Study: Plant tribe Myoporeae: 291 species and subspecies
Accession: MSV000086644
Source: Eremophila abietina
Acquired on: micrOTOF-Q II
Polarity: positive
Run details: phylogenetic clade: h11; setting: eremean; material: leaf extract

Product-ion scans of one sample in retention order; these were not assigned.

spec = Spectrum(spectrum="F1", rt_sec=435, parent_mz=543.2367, MZ=[169.123,177.054,123.117,331.176,175.035,489.214,170.126,127.040,178.061,149.056], h=[100,68,34,28,23,16,16,12,12,11])

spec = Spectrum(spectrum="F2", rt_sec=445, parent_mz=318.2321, MZ=[300.232,162.127,121.102,147.116,81.069,93.070,174.125,106.064,95.083,189.126], h=[100,46,44,33,31,21,20,18,17,16])

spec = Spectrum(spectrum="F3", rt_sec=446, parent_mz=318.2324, MZ=[300.231,121.101,162.128,301.237,81.071,147.115,174.127,93.069,161.130,207.140], h=[100,38,37,28,28,24,23,23,15,15])

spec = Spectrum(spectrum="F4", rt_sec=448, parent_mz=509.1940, MZ=[163.040,185.120,325.091,164.041,181.054,326.131,307.087,145.023,326.092], h=[100,15,13,11,7,5,5,4,4])

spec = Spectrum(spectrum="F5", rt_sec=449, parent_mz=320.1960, MZ=[147.118,207.137,93.070,121.100,161.132,81.070,165.126,119.085,105.070,162.132], h=[100,46,25,25,24,22,22,18,17,16])

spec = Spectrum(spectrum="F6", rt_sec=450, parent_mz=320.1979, MZ=[147.117,207.137,119.083,107.086,189.127,161.135,165.131,81.069,121.098,93.069], h=[100,36,21,16,16,16,16,16,15,14])

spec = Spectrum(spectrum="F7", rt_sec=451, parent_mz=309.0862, MZ=[163.039,93.068,135.044,145.028,149.093,81.031,95.089,107.083,119.083,291.250], h=[100,14,11,10,9,7,6,6,6,6])

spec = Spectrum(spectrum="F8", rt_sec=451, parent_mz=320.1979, MZ=[147.117,207.138,161.133,148.119,165.130,105.069,189.128,119.085,93.068,95.084], h=[100,54,21,21,20,20,19,18,16,13])

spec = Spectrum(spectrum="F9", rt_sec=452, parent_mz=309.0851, MZ=[163.037,93.066,135.041,149.091,118.036,164.038,167.100,145.027,133.101,83.046], h=[100,15,11,8,8,8,8,7,6,6])

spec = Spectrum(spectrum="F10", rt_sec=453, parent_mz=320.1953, MZ=[147.116,207.135,189.125,107.085,161.132,165.129,119.086,148.120,121.101,93.072], h=[100,49,30,23,23,22,21,21,20,19])

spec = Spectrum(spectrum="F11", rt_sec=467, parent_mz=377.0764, MZ=[362.065,347.034,344.059,363.068,316.052,187.139,138.136,165.031,328.032,105.065], h=[100,22,14,13,10,8,7,7,7,7])

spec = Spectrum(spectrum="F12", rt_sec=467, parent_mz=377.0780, MZ=[362.064,347.039,363.075,316.053,348.035,344.044,344.095,364.068,360.154,346.061], h=[100,41,16,13,7,7,5,4,4,4])

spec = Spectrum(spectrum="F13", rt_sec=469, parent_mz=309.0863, MZ=[163.038,135.041,164.044,111.041,145.032,65.042,81.068,149.096,95.093,93.070], h=[100,13,11,5,5,4,4,4,4,4])

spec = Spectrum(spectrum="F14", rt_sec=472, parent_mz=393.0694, MZ=[375.074,347.081,376.072,360.049,361.055,343.048,315.046,332.056,317.060,360.117], h=[100,28,27,26,19,15,12,10,10,9])

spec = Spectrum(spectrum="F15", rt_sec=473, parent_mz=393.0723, MZ=[375.071,347.077,376.078,361.059,163.042,377.083,317.054,315.053,167.045,333.066], h=[100,42,22,17,14,13,11,11,11,11])

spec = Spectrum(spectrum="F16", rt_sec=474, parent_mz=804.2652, MZ=[309.096,291.085,310.100,292.088,163.038,217.049,311.113,310.170,111.044,227.195], h=[100,40,16,8,7,3,3,3,3,2])

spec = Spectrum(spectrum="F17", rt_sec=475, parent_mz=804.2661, MZ=[309.097,291.085,310.099,163.038,292.089,726.120,311.096,260.718,292.215,325.091], h=[100,36,26,14,8,3,2,2,2,2])

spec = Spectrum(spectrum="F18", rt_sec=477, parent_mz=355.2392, MZ=[81.070,95.085,301.219,109.101,147.116,107.086,133.101,121.102,93.069,123.115], h=[100,87,76,70,68,68,57,56,55,51])

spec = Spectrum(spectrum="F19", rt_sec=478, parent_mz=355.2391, MZ=[95.085,93.070,107.085,147.116,81.070,109.102,121.102,105.069,133.103,119.084], h=[100,98,91,81,80,76,71,56,53,52])

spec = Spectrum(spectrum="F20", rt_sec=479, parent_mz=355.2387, MZ=[95.085,109.100,107.085,121.101,147.117,93.071,301.215,81.070,119.085,145.100], h=[100,89,75,67,64,63,62,62,58,50])

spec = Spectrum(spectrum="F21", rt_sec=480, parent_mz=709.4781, MZ=[355.250,337.238,319.225,356.252,338.241,301.216,302.217,320.224,357.257,255.207], h=[100,82,32,21,17,15,5,4,4,2])

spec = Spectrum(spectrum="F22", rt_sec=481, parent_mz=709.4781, MZ=[355.248,337.236,319.227,356.253,338.239,301.216,320.227,273.219,357.264,321.238], h=[100,82,30,24,21,7,7,3,2,2])

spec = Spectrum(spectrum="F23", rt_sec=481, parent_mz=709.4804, MZ=[355.248,337.237,319.228,356.247,338.241,301.217,357.252,320.227,339.246,481.270], h=[100,76,27,19,17,8,5,5,3,2])

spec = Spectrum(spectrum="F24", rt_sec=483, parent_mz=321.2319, MZ=[95.086,109.102,107.085,121.101,81.069,93.070,135.116,147.117,119.085,133.102], h=[100,73,72,67,65,62,46,39,39,36])

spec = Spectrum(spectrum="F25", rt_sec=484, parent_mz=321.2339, MZ=[95.086,81.069,107.084,121.101,147.116,109.102,93.071,133.101,159.117,119.086], h=[100,89,82,49,46,45,39,36,36,33])

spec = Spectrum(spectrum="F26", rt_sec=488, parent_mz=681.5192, MZ=[323.256,305.248,341.270,324.260,342.274,306.249,287.231,306.317,325.262,338.239], h=[100,69,56,32,21,14,11,5,4,3])

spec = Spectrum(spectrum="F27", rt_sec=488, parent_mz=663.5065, MZ=[323.258,305.247,324.258,341.272,306.252,287.234,269.235,342.267,109.105,307.226], h=[100,63,30,18,11,11,7,6,6,5])

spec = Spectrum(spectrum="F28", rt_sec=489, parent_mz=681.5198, MZ=[323.258,341.269,305.248,324.264,306.252,342.275,287.235,269.217,325.265,307.257], h=[100,69,52,23,15,12,4,4,4,3])

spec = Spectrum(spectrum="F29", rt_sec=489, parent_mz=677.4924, MZ=[337.235,323.257,305.243,355.252,319.224,338.236,324.260,320.234,341.266,356.251], h=[100,81,34,25,24,19,17,10,9,7])

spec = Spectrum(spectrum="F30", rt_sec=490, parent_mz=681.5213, MZ=[323.259,305.246,341.269,324.262,306.250,342.271,287.241,325.262,133.105,269.224], h=[100,49,46,24,15,13,7,3,3,3])

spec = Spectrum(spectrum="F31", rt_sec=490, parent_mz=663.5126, MZ=[323.258,305.250,341.266,324.260,306.249,342.297,307.232,287.243,175.148,306.306], h=[100,77,24,21,14,8,6,5,5,5])

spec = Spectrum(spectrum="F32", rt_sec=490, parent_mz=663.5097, MZ=[323.257,305.246,324.267,341.269,306.252,342.277,325.272,285.221,214.178,139.109], h=[100,60,26,13,9,6,5,5,4,4])

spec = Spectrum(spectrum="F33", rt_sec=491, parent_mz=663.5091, MZ=[323.255,305.246,324.267,341.262,306.249,287.262,341.328,342.277,305.335,337.215], h=[100,82,32,26,17,9,9,8,8,7])

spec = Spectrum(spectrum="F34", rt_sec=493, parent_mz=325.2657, MZ=[95.085,109.102,81.070,83.086,107.085,93.070,97.100,121.101,123.115,135.117], h=[100,86,64,60,50,43,36,36,32,28])

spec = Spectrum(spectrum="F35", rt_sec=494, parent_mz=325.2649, MZ=[95.086,109.100,81.070,121.101,107.085,93.070,123.116,69.070,147.116,135.118], h=[100,85,74,48,43,41,38,36,30,29])

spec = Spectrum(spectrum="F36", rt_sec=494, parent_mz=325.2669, MZ=[95.085,81.070,109.102,107.084,93.069,121.100,123.118,133.101,149.132,69.070], h=[100,68,61,43,36,35,28,28,23,22])

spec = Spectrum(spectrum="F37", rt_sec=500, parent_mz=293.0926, MZ=[147.045,119.048,121.065,122.067,148.045,83.053,81.037,138.087,85.063], h=[100,13,11,9,8,5,4,4,4])

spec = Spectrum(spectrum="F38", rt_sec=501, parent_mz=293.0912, MZ=[147.044,148.049,119.049,121.067,91.053,111.042,120.050,119.081,189.051,95.086], h=[100,12,10,4,3,3,3,2,2,2])

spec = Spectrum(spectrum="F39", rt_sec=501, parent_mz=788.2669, MZ=[293.104,275.093,294.111,147.045,276.094,309.112,207.098,293.763,163.041], h=[100,46,12,10,5,4,4,3,3])

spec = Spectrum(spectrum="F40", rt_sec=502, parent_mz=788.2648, MZ=[293.103,275.092,294.105,276.090,147.042,295.103,201.048,173.006,107.044], h=[100,41,18,12,11,4,4,2,2])

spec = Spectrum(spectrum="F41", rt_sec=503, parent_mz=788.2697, MZ=[293.102,275.093,294.101,276.094,147.048,277.087,148.070,547.837], h=[100,44,19,12,7,6,3,2])

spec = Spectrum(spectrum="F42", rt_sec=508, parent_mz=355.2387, MZ=[95.086,81.070,93.070,109.100,121.101,147.115,107.086,301.217,119.085,159.117], h=[100,98,96,92,86,80,80,76,63,55])

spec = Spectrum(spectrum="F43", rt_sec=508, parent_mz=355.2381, MZ=[95.085,81.069,107.086,121.101,93.070,301.215,133.101,109.101,147.117,119.086], h=[100,80,72,71,71,65,64,62,56,50])

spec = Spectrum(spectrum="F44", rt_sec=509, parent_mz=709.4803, MZ=[337.237,355.248,338.242,319.226,356.251,320.232,301.218,357.257,339.243], h=[100,67,19,15,14,3,3,3,3])

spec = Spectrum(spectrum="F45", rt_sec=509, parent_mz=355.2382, MZ=[95.085,81.070,109.101,107.086,93.070,147.116,301.215,121.101,133.101,123.116], h=[100,71,71,69,68,62,62,57,51,48])

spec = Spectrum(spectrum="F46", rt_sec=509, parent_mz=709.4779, MZ=[337.236,355.247,338.240,319.227,356.250,320.229,301.213,339.250,357.262], h=[100,65,21,14,13,3,3,3,2])

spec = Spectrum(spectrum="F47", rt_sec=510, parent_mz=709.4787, MZ=[337.237,355.248,338.242,356.250,319.229,357.261,301.216,320.230,339.243], h=[100,62,19,13,12,3,3,2,2])

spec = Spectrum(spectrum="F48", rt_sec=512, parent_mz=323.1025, MZ=[177.055,145.030,95.086,93.068,81.068,178.056,109.102,107.087,135.114,105.069], h=[100,25,23,15,12,11,9,8,8,7])

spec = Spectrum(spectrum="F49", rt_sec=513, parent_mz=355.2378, MZ=[95.086,109.101,81.070,147.117,123.116,121.102,301.216,93.070,107.086,145.100], h=[100,88,81,81,74,72,71,70,70,45])

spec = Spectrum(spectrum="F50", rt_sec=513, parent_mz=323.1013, MZ=[177.054,95.086,145.028,121.102,178.055,109.101,93.069,81.071,107.083,119.086], h=[100,26,19,14,12,11,10,8,8,7])

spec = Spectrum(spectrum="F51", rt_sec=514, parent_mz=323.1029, MZ=[177.055,145.028,95.087,107.084,121.102,81.071,109.098,147.116,178.058,93.068], h=[100,26,22,12,10,10,8,8,7,7])

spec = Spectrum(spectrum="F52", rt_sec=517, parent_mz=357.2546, MZ=[95.086,107.084,81.070,121.100,93.070,123.117,135.115,109.102,83.085,149.134], h=[100,73,70,63,44,44,44,44,38,37])

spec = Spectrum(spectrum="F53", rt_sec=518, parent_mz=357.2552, MZ=[95.086,81.070,107.085,109.101,135.117,123.117,121.100,93.071,105.069,69.071], h=[100,80,70,64,63,56,56,52,45,41])

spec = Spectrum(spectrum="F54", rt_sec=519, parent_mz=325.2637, MZ=[109.101,95.086,81.070,107.086,121.101,93.069,123.116,149.132,135.118,133.100], h=[100,93,80,77,64,55,54,51,47,39])

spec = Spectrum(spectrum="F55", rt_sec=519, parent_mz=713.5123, MZ=[371.244,307.263,372.250,337.240,325.274,357.266,308.264,305.250,319.227,323.263], h=[100,68,29,24,22,21,17,14,11,11])

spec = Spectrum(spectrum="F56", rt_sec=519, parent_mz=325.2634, MZ=[95.086,109.100,121.101,81.071,135.116,107.085,205.196,123.117,149.133,163.150], h=[100,69,59,54,52,46,37,37,34,33])

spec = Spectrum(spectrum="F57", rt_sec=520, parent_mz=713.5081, MZ=[371.244,307.260,357.258,308.265,305.249,325.277,372.246,323.260,347.065,355.243], h=[100,78,36,27,22,22,22,20,16,16])

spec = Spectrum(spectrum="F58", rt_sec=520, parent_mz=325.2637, MZ=[95.084,81.069,121.100,109.101,107.087,93.069,163.145,205.196,135.116,123.116], h=[100,86,83,81,55,47,46,45,45,42])

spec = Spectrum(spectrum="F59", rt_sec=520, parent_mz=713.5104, MZ=[371.242,307.264,347.069,325.275,357.258,323.261,372.255,123.115,337.242,319.231], h=[100,53,23,19,18,15,13,12,12,10])

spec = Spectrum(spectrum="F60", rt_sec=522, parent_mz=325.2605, MZ=[95.086,109.103,121.100,123.117,81.070,135.116,133.100,107.088,147.115,205.199], h=[100,79,62,58,56,51,46,41,38,35])
